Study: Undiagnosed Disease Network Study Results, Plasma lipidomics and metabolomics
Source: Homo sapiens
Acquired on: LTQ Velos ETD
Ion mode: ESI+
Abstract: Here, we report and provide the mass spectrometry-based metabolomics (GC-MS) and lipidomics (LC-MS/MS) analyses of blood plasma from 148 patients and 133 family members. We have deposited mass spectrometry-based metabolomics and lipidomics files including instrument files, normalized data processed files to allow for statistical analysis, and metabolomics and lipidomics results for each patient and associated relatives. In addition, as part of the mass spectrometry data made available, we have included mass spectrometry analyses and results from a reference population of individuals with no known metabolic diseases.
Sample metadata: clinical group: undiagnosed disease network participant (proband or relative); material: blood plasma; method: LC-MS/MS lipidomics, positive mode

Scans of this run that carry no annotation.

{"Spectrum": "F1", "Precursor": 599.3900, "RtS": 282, "productMz": [166.1869, 184.1840, 216.0894, 298.1422, 302.2395, 313.2167, 385.3008, 467.3086, 499.3849, 500.3768, 501.2349, 514.1824, 543.1096, 581.1943, 582.2792, 590.9230], "abundance": [12, 54, 19, 100, 12, 8, 26, 7, 32, 4, 9, 4, 4, 20, 10, 11]}

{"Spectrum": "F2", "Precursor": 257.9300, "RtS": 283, "productMz": [103.1333, 137.8779, 156.0711, 165.1165, 181.0964, 184.1122, 187.1764, 199.1585, 201.0533, 213.2359, 215.2711, 217.1217, 223.1176, 225.2374, 229.2419, 230.2737, 240.2408, 241.1519], "abundance": [13, 11, 7, 10, 9, 20, 9, 11, 36, 12, 7, 25, 18, 16, 11, 43, 77, 100]}

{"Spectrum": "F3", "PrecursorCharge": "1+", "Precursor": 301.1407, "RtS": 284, "productMz": [240.2327, 245.0787, 301.1432], "abundance": [18, 1, 100]}

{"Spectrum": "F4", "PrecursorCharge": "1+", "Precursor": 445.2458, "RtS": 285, "productMz": [95.0850, 111.1436, 111.9034, 152.9137, 188.2070, 284.8705, 327.3960, 341.0190, 343.1321, 359.0303, 364.8376, 399.3236, 409.3089, 413.1774, 427.3195, 445.2480], "abundance": [15, 14, 16, 18, 16, 81, 19, 34, 56, 29, 64, 28, 20, 26, 91, 100]}

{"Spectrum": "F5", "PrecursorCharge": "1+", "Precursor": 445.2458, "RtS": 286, "productMz": [284.9891, 343.1580, 346.8760, 381.9250, 383.0526, 385.2082, 387.1295, 391.1850, 399.2892, 401.2114, 403.1981, 409.2461, 427.1844, 428.8908, 436.8529], "abundance": [4, 5, 4, 7, 4, 6, 5, 7, 8, 5, 5, 26, 100, 48, 11]}

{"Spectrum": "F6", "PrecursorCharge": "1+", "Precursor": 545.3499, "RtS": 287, "productMz": [210.9701, 220.1689, 323.2927, 403.2638, 447.1214, 457.2154, 474.8536, 482.1078, 485.1508, 486.1468, 487.1249, 499.3046, 502.9916, 510.2235, 514.9905, 526.2302, 527.3663, 528.4115], "abundance": [5, 5, 5, 4, 13, 5, 4, 11, 100, 15, 8, 5, 8, 5, 6, 10, 46, 13]}

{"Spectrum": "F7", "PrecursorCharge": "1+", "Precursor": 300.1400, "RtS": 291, "productMz": [123.1355, 137.0291, 154.8614, 167.8476, 173.1545, 184.0230, 193.1558, 197.1161, 198.1889, 198.9234, 208.2413, 212.1760, 230.1145, 238.1052, 255.2096, 262.1791, 282.0682, 283.0504], "abundance": [7, 12, 6, 27, 9, 10, 23, 5, 19, 6, 6, 5, 8, 6, 11, 5, 55, 100]}

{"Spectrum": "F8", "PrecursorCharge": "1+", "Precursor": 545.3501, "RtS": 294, "productMz": [268.9850, 371.1492, 377.3051, 425.2864, 447.0508, 469.4654, 471.3392, 483.0718, 485.1055, 486.2024, 499.7357, 501.2612, 502.9279, 509.4428, 526.4122, 527.3933, 528.3985, 536.7300], "abundance": [6, 7, 10, 5, 12, 10, 8, 9, 100, 10, 9, 9, 7, 10, 9, 48, 11, 8]}

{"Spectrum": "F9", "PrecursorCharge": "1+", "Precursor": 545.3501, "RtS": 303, "productMz": [207.0933, 357.1909, 371.1402, 385.1536, 387.0123, 394.0459, 447.0127, 449.1613, 450.1660, 464.9214, 485.1093, 487.4137, 488.9999, 501.0060, 509.1876, 526.6072, 527.3424, 536.4570], "abundance": [10, 17, 9, 11, 25, 14, 20, 11, 27, 9, 100, 7, 11, 7, 16, 23, 72, 10]}

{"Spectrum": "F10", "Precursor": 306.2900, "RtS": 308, "productMz": [110.0264, 125.0404, 137.9665, 187.1033, 192.1328, 206.1233, 207.1770, 208.1087, 230.0382, 243.1328, 246.1744, 247.0646, 252.2574, 260.2805, 261.8802, 265.1479, 288.1784, 289.1422], "abundance": [7, 9, 15, 16, 15, 11, 54, 12, 8, 9, 13, 7, 8, 7, 12, 14, 100, 80]}

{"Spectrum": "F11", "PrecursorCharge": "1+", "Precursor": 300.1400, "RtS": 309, "productMz": [125.1610, 159.1262, 181.1307, 182.0029, 195.1948, 200.2133, 225.1918, 226.1426, 239.2433, 240.0997, 241.0008, 243.3021, 244.2694, 245.1403, 247.2427, 265.2446, 282.3403, 283.2805], "abundance": [10, 7, 10, 9, 8, 13, 8, 7, 14, 22, 13, 11, 47, 9, 8, 11, 78, 100]}

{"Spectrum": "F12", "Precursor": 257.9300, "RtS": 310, "productMz": [155.1953, 157.0427, 164.0862, 168.0761, 169.0265, 182.9904, 184.1587, 187.1565, 198.0849, 214.2227, 215.1907, 216.2072, 217.0352, 226.1901, 229.2537, 232.9488, 239.1743, 241.1973], "abundance": [23, 25, 39, 41, 22, 45, 15, 57, 26, 31, 24, 16, 62, 19, 70, 15, 66, 100]}

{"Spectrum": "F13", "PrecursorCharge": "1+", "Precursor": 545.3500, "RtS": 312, "productMz": [210.9659, 355.0359, 357.0480, 379.0736, 398.0835, 415.2348, 447.2583, 450.2331, 460.1411, 485.0514, 487.1385, 489.0743, 491.2270, 492.0999, 500.9146, 526.3593, 527.3710, 528.3607], "abundance": [13, 11, 14, 12, 8, 22, 8, 10, 16, 98, 18, 11, 8, 7, 25, 28, 100, 32]}

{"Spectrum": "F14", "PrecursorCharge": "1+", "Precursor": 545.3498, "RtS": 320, "productMz": [357.1646, 358.1710, 392.3817, 415.3061, 447.2168, 459.3250, 460.1731, 468.7398, 485.2382, 489.2969, 503.1739, 508.7466, 509.6619, 510.4608, 527.4872, 528.3611, 536.8238, 545.3536], "abundance": [17, 21, 13, 11, 19, 14, 15, 11, 40, 10, 11, 15, 20, 10, 100, 17, 16, 18]}

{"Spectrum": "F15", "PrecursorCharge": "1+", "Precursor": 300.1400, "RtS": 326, "productMz": [118.0015, 143.9432, 153.1768, 155.0585, 169.0463, 244.2273, 254.2006, 255.2780, 258.1235, 265.1160, 282.0961, 283.1629], "abundance": [5, 4, 6, 4, 4, 4, 6, 5, 20, 5, 78, 100]}

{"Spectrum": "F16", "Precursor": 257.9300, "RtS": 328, "productMz": [99.0224, 137.0984, 168.0186, 171.0068, 176.1321, 183.1111, 197.8983, 201.1730, 212.1178, 213.1907, 215.1192, 216.0784, 216.9590, 223.2070, 226.2472, 239.2352, 240.1731, 241.2000], "abundance": [11, 19, 16, 14, 33, 17, 24, 46, 27, 15, 16, 16, 52, 22, 10, 63, 100, 71]}

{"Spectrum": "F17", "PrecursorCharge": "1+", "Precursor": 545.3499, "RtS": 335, "productMz": [183.9842, 228.0015, 289.3071, 384.4672, 385.2494, 407.2215, 433.2708, 446.9836, 461.2827, 485.1485, 487.3727, 501.2912, 509.4857, 510.3824, 512.2756, 526.7211, 527.3396, 528.2479], "abundance": [14, 11, 7, 6, 7, 9, 6, 6, 9, 55, 22, 8, 16, 10, 6, 13, 100, 12]}

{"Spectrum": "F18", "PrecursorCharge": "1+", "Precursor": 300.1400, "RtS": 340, "productMz": [81.0087, 124.9835, 126.0561, 137.0868, 185.1411, 198.0406, 199.0896, 216.1635, 239.2646, 240.2043, 241.2008, 253.2286, 257.8600, 265.2321, 275.0883, 281.1613, 282.3388, 283.1731], "abundance": [9, 4, 13, 6, 8, 4, 5, 6, 10, 12, 10, 6, 10, 6, 4, 11, 90, 100]}

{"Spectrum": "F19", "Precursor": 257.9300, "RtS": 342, "productMz": [111.1398, 123.0873, 135.1485, 140.0955, 189.1312, 197.1515, 198.1837, 199.2024, 200.0017, 212.1637, 213.1519, 213.8088, 215.8933, 217.0744, 234.9781, 239.1653, 240.2046, 241.1436], "abundance": [5, 21, 5, 8, 10, 16, 42, 5, 6, 12, 12, 7, 18, 7, 10, 48, 100, 53]}

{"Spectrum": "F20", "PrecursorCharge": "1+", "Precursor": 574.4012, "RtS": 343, "productMz": [210.9032, 260.9578, 357.1475, 472.0562, 533.0660, 551.9594, 556.3417], "abundance": [51, 46, 58, 43, 100, 53, 54]}

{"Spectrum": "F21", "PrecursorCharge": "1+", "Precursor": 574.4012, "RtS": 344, "productMz": [153.0372, 431.2014, 476.2339, 477.1112, 487.2803, 489.2358, 511.1856, 513.8719, 514.8338, 516.2977, 533.0995, 538.5113, 539.3722, 546.3640, 555.4219, 556.3475, 557.3736, 565.7124], "abundance": [9, 9, 9, 14, 13, 21, 15, 26, 15, 13, 10, 12, 12, 9, 23, 100, 78, 21]}

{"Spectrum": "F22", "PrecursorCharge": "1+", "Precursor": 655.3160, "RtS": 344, "productMz": [181.0263, 283.1092, 313.1201, 328.8345, 369.1827, 487.1289, 543.1912, 599.2534, 655.3160], "abundance": [8, 8, 23, 16, 41, 10, 85, 100, 34]}

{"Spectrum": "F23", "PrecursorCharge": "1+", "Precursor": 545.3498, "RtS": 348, "productMz": [132.0262, 183.9532, 186.0429, 319.0465, 371.0827, 385.3111, 431.3550, 433.3747, 460.3045, 479.5036, 485.0616, 486.0701, 487.4637, 488.5187, 509.3394, 526.4330, 527.4114, 536.1979], "abundance": [8, 28, 13, 8, 9, 8, 16, 11, 12, 10, 57, 16, 18, 8, 31, 32, 100, 15]}

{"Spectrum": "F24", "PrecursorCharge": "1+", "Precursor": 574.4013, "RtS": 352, "productMz": [217.0704, 244.1113, 371.1645, 375.1717, 380.6691, 391.1986, 431.2322, 533.0649], "abundance": [38, 39, 55, 100, 43, 45, 67, 89]}

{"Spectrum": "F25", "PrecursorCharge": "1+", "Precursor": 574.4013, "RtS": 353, "productMz": [233.0877, 431.2556, 473.2400, 476.3121, 487.3173, 489.0810, 511.3441, 514.8082, 516.3691, 520.8145, 531.5662, 537.3895, 539.2152, 542.6330, 555.3443, 556.3582, 557.4268, 565.3706], "abundance": [7, 11, 8, 7, 16, 19, 17, 11, 7, 9, 9, 18, 22, 8, 52, 100, 51, 13]}

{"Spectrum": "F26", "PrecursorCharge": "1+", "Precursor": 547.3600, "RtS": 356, "productMz": [284.8210, 370.9586, 404.2926, 431.2919, 433.2602, 448.9729, 473.4818, 475.3710, 487.1688, 488.2387, 503.1470, 505.0873, 511.4408, 528.5766, 529.3026, 530.3124, 538.0867, 538.8995], "abundance": [12, 5, 6, 5, 6, 24, 6, 8, 87, 14, 6, 6, 7, 16, 100, 93, 60, 9]}

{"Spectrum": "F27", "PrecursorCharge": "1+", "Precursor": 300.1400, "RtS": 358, "productMz": [106.0907, 112.0089, 123.0153, 165.9445, 168.0121, 169.0545, 183.9999, 187.1160, 199.0246, 200.1425, 215.9856, 240.2221, 244.1161, 254.1959, 258.2365, 264.2221, 282.2269, 283.1707], "abundance": [7, 7, 15, 11, 5, 5, 5, 7, 5, 12, 5, 5, 20, 32, 12, 10, 93, 100]}

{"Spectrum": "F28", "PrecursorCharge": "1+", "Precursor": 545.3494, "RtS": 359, "productMz": [184.9987, 186.0817, 199.1075, 211.0026, 279.1638, 316.2195, 324.3186, 367.1920, 463.0854, 473.3668, 485.2239, 503.6044, 516.1711, 525.3644, 526.3845, 527.2920, 527.9544], "abundance": [33, 11, 7, 6, 8, 9, 29, 9, 5, 16, 36, 8, 13, 6, 100, 77, 10]}

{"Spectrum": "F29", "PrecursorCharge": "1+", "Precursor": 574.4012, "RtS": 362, "productMz": [155.1687, 375.1693, 420.6641, 427.2563, 440.3817, 452.4194, 487.3551, 488.3881, 489.0267, 514.3607, 519.3452, 530.4953, 531.5665, 537.3794, 539.3932, 555.4480, 556.4487, 557.3839], "abundance": [22, 26, 24, 24, 35, 28, 26, 64, 25, 47, 35, 38, 26, 59, 24, 26, 100, 89]}

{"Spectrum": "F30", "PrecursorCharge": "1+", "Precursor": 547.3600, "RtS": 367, "productMz": [284.8261, 357.3537, 433.0527, 435.3613, 449.0850, 462.3769, 485.2931, 487.1061, 488.2146, 489.2676, 511.4127, 529.2419, 530.3499, 538.6261], "abundance": [5, 4, 5, 5, 9, 5, 6, 26, 5, 5, 8, 79, 100, 16]}

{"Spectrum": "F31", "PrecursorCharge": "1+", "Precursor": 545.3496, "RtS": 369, "productMz": [184.0369, 210.8759, 335.2223, 353.2822, 361.3152, 385.2054, 397.2904, 446.9294, 483.2913, 484.2166, 485.1291, 487.3458, 506.1225, 511.2605, 526.5231, 527.3225, 528.2233, 536.8162], "abundance": [8, 6, 7, 7, 7, 8, 9, 12, 8, 22, 100, 10, 10, 7, 27, 100, 18, 8]}

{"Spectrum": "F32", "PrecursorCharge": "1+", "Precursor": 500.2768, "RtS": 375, "productMz": [359.2193, 441.2256, 482.2056, 483.2508], "abundance": [31, 7, 100, 6]}

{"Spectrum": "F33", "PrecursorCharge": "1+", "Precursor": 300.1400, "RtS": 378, "productMz": [74.0608, 123.0301, 201.1616, 202.1193, 211.0935, 213.9948, 239.0859, 240.1398, 241.0967, 246.1736, 254.1266, 255.3159, 258.8645, 264.2237, 282.1925, 283.1471], "abundance": [6, 12, 8, 4, 16, 4, 4, 19, 6, 18, 10, 9, 9, 12, 36, 100]}

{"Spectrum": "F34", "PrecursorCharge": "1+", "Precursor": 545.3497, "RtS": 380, "productMz": [184.0734, 185.0770, 227.0822, 485.1044, 527.4101, 545.3469], "abundance": [100, 18, 6, 14, 5, 7]}

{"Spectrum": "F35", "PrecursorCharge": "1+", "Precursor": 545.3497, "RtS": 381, "productMz": [124.8280, 183.9445, 185.0630, 210.9682, 484.2478, 485.1523, 486.0343, 487.2128, 491.5172, 501.2587, 509.4303, 510.2535, 526.6708, 527.2842, 528.3664], "abundance": [4, 29, 8, 5, 6, 51, 7, 5, 6, 10, 11, 4, 18, 100, 14]}

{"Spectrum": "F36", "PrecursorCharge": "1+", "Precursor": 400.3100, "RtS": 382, "productMz": [98.9835, 107.0582, 122.0810, 143.0107, 144.1013, 186.2251, 199.0735, 200.0760, 214.0547, 238.2242, 340.2560, 341.2601], "abundance": [18, 11, 25, 15, 17, 11, 69, 33, 14, 30, 100, 64]}

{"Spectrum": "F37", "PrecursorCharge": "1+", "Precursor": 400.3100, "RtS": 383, "productMz": [299.1146, 300.0783, 340.1642, 341.1948, 382.3046, 383.1887], "abundance": [15, 27, 15, 6, 11, 100]}

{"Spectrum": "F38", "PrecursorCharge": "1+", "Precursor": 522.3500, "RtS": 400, "productMz": [104.1070, 184.0736, 185.0771, 186.0778, 458.4084, 468.3929, 486.4029, 504.4130], "abundance": [4, 100, 41, 27, 10, 5, 9, 5]}

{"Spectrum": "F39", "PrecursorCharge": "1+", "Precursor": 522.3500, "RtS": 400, "productMz": [184.0358, 185.0579, 186.0586, 457.4008, 458.4026, 467.3988, 468.3939, 485.4125, 486.4102, 503.3951, 504.3387], "abundance": [81, 39, 23, 7, 6, 6, 5, 14, 11, 28, 100]}

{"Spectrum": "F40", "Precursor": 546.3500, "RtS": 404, "productMz": [104.1069, 105.1103, 184.0735, 185.0771, 186.0778, 528.3356, 546.3461], "abundance": [45, 13, 100, 37, 19, 13, 52]}

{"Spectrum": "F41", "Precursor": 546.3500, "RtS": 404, "productMz": [183.9936, 184.9944, 185.9766, 526.3441, 527.2800, 528.2551, 529.2690], "abundance": [34, 10, 4, 4, 100, 81, 27]}

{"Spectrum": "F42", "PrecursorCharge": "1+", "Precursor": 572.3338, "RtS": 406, "productMz": [183.9671, 184.8806, 553.2368, 554.2966], "abundance": [100, 6, 14, 15]}

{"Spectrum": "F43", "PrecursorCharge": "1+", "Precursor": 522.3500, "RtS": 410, "productMz": [104.1069, 105.1102, 184.0736, 185.0771, 186.0779, 504.3353, 522.3463], "abundance": [41, 13, 100, 37, 25, 11, 24]}

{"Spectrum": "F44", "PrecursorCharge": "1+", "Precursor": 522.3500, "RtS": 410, "productMz": [184.0182, 185.0189, 186.0096, 485.3364, 486.3507, 503.3257, 504.2718], "abundance": [24, 10, 6, 5, 5, 45, 100]}

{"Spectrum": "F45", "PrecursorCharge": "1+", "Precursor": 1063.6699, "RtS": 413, "productMz": [104.1069, 184.0735, 483.2488, 484.2520, 485.2551, 502.3301, 520.3406, 526.3300, 543.3249, 544.3400], "abundance": [65, 100, 11, 14, 7, 9, 43, 9, 4, 45]}

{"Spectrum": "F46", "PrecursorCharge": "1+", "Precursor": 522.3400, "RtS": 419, "productMz": [104.1069, 105.1102, 184.0735, 185.0770, 186.0778, 504.3352, 522.3460], "abundance": [44, 14, 100, 39, 26, 13, 28]}

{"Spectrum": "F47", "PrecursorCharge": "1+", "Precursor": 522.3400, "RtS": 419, "productMz": [184.0086, 184.9916, 185.9838, 502.2827, 503.3168, 504.2717], "abundance": [21, 8, 6, 4, 13, 100]}

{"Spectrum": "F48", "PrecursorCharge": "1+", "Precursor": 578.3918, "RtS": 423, "productMz": [147.0325, 165.0797, 279.2316, 355.2010, 403.3756, 421.3994, 520.2687, 535.1959, 541.5114, 542.5355, 559.5120, 560.3874, 561.3398], "abundance": [6, 8, 10, 4, 7, 7, 100, 7, 9, 7, 53, 49, 9]}

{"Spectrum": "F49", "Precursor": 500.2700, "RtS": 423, "productMz": [337.2742, 439.2224, 457.2328], "abundance": [4, 13, 100]}

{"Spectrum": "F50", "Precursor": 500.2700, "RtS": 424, "productMz": [439.1966, 457.1897, 482.2238], "abundance": [100, 97, 16]}

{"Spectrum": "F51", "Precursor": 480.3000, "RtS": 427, "productMz": [337.2951, 338.3145, 339.3220, 460.3044, 461.3382, 462.2961], "abundance": [7, 10, 22, 5, 14, 100]}

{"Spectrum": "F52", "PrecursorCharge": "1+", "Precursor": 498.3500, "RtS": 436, "productMz": [184.0734, 185.0770, 186.0777], "abundance": [100, 42, 33]}

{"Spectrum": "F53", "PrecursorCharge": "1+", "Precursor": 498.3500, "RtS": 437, "productMz": [184.0304, 185.0348, 186.0449, 478.3627, 479.3391, 480.3251], "abundance": [89, 37, 24, 5, 39, 100]}

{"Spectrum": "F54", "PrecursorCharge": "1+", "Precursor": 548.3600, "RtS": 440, "productMz": [104.1069, 105.1102, 184.0735, 185.0771, 186.0778, 530.3513, 548.3610], "abundance": [36, 11, 100, 34, 23, 7, 13]}

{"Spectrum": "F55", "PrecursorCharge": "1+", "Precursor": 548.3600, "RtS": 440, "productMz": [183.9945, 185.0160, 185.9766, 529.2982, 530.2880], "abundance": [24, 10, 4, 48, 100]}

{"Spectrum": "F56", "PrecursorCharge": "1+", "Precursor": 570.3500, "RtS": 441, "productMz": [104.1069, 184.0735, 510.2679, 511.2699, 552.3455, 570.3557], "abundance": [52, 100, 9, 7, 9, 16]}

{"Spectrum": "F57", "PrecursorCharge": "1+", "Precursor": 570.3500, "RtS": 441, "productMz": [183.9947, 371.1868, 510.2381, 511.2258, 552.3069, 553.3738], "abundance": [19, 9, 10, 6, 100, 23]}

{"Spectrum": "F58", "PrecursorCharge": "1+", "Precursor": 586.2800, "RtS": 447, "productMz": [96.0807, 111.9862, 198.2306, 229.1467, 238.8544, 287.1591, 305.1758, 361.2325, 362.2363, 465.4110, 528.2268, 547.2821, 567.3990], "abundance": [77, 4, 5, 5, 6, 10, 7, 100, 20, 5, 24, 5, 15]}

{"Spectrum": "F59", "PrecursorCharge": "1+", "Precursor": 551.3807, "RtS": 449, "productMz": [146.9819, 346.3333, 368.3155, 492.3082, 551.3818], "abundance": [94, 56, 6, 100, 21]}

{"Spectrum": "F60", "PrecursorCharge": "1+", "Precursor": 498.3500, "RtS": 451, "productMz": [104.1069, 105.1102, 184.0736, 185.0772, 186.0779, 479.3326, 480.3355, 498.3462], "abundance": [40, 13, 100, 37, 22, 4, 9, 22]}

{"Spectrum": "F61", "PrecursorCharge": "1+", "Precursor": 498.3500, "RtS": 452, "productMz": [104.0083, 184.0166, 184.9860, 479.2605, 480.2458], "abundance": [7, 27, 9, 100, 40]}

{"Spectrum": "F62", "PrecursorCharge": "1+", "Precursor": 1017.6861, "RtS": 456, "productMz": [104.1070, 184.0737, 478.3302, 496.3409, 522.3568], "abundance": [15, 100, 5, 26, 6]}

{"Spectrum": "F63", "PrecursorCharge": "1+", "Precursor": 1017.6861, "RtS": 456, "productMz": [478.3857, 496.3331, 504.3458, 510.4233, 521.7260, 522.3454, 536.3359, 625.4204, 679.3860], "abundance": [17, 100, 12, 7, 4, 93, 6, 30, 6]}

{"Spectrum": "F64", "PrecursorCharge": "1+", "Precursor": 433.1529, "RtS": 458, "productMz": [215.1200, 223.0173, 245.0044, 271.2196, 279.0403, 320.9923, 335.1299, 377.0133, 415.2645], "abundance": [11, 7, 7, 9, 32, 24, 68, 100, 5]}

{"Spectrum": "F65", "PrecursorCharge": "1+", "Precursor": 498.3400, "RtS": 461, "productMz": [104.1068, 105.1102, 184.0734, 185.0770, 186.0778, 480.3351, 498.3459], "abundance": [43, 14, 100, 41, 32, 9, 18]}

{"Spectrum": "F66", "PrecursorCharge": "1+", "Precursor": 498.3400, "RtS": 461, "productMz": [104.0540, 184.0121, 185.0343, 186.0225, 478.3412, 479.3243, 480.3056], "abundance": [8, 26, 10, 7, 4, 43, 100]}

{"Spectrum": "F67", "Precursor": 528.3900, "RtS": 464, "productMz": [104.1068, 184.0734, 510.3820, 528.3979], "abundance": [53, 100, 11, 49]}

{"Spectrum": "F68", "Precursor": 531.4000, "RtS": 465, "productMz": [104.1068, 105.1102, 184.0734, 185.0770, 186.0777, 513.3950, 531.4055], "abundance": [49, 16, 100, 37, 25, 19, 85]}

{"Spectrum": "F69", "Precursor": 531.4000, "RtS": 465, "productMz": [184.0611, 185.0617, 186.0284, 512.4091, 513.4011], "abundance": [26, 10, 6, 47, 100]}

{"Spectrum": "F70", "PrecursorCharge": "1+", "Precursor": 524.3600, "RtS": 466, "productMz": [183.9956, 184.9743, 505.3211, 506.2536], "abundance": [28, 9, 100, 49]}

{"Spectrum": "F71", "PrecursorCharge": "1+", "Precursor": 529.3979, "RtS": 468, "productMz": [183.9902, 184.9834, 511.3346, 512.3332], "abundance": [26, 5, 27, 100]}

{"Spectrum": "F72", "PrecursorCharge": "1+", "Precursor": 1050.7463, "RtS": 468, "productMz": [104.1069, 184.0736, 504.3458, 511.3892, 522.3565, 529.3998], "abundance": [57, 100, 9, 9, 49, 50]}

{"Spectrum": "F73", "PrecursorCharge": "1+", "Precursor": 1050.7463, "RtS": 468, "productMz": [504.3062, 511.3590, 522.3178, 528.5910, 529.3547, 536.3085, 543.3661, 625.4126, 632.4368], "abundance": [16, 18, 99, 5, 100, 6, 6, 25, 24]}

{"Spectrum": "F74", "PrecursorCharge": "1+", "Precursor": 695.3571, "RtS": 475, "productMz": [184.1484, 357.3619, 438.2892, 479.3572, 506.1884, 544.3481, 545.3763, 558.8671, 602.7649, 624.7292, 631.3651, 634.2745, 635.7040, 637.2726, 659.7944, 662.0301, 665.7824, 678.6622], "abundance": [100, 49, 41, 53, 31, 26, 55, 37, 38, 31, 62, 35, 39, 55, 27, 35, 42, 81]}
